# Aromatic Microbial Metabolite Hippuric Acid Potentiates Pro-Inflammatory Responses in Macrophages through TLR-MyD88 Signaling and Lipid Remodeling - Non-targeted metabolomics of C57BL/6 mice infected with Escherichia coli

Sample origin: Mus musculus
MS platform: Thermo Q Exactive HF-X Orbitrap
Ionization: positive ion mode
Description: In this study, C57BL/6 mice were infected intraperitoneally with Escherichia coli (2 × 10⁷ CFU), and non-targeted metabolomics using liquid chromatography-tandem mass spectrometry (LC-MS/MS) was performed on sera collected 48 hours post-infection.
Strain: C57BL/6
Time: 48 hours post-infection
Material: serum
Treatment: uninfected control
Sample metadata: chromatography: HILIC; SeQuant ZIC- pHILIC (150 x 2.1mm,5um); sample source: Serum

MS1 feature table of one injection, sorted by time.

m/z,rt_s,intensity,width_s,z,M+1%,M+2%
84.0447,366,7.2e5,61,-,-,-
318.1917,366,5.1e5,10,-,-,-
100.1119,366,3.5e5,13,-,-,-
118.0762,367,4.4e6,4,-,-,-
118.0975,367,3.3e6,17,-,-,-
204.1485,367,2.6e6,10,-,-,-
134.1066,367,1.9e6,36,-,-,-
212.0895,367,8.3e5,16,-,-,-
207.1312,367,8.2e5,24,-,-,-
320.1823,367,7.4e5,20,-,-,-
326.3786,367,6.1e5,69,-,-,-
172.0608,367,3.6e5,24,-,-,-
206.0453,368,1.1e6,22,-,-,-
174.1131,368,6.0e5,42,-,-,-
391.2851,369,9.1e5,19,-,-,-
332.1475,369,5.1e5,13,-,-,-
283.1758,369,4.8e5,33,-,-,-
204.1188,370,5.1e6,8,-,-,-
193.0953,370,5.6e5,11,-,-,-
280.1630,370,4.7e5,67,-,-,-
162.0554,372,9.0e5,20,-,-,-
262.1443,372,3.7e5,19,-,-,-
212.0705,372,3.5e5,11,-,-,-
202.1193,373,5.3e6,9,-,-,-
162.0765,373,2.1e6,19,-,-,-
208.0611,373,1.7e6,33,-,-,-
370.2344,373,1.6e6,43,1,29,-
132.0900,373,1.3e6,7,-,-,-
339.1557,373,1.1e6,21,-,-,-
419.3163,373,1.1e6,71,-,-,-
204.1464,373,8.1e5,12,-,-,-
304.2488,373,7.5e5,62,-,-,-
142.1173,373,4.5e5,49,-,-,-
159.0769,373,3.9e5,19,-,-,-
148.0608,373,3.6e5,11,-,-,-
230.1586,373,3.4e5,22,-,-,-
135.1019,374,6.4e6,30,-,-,-
51.0306,374,4.1e6,9,-,-,-
241.1552,374,1.8e6,96,-,-,-
201.0529,374,1.1e6,15,-,-,-
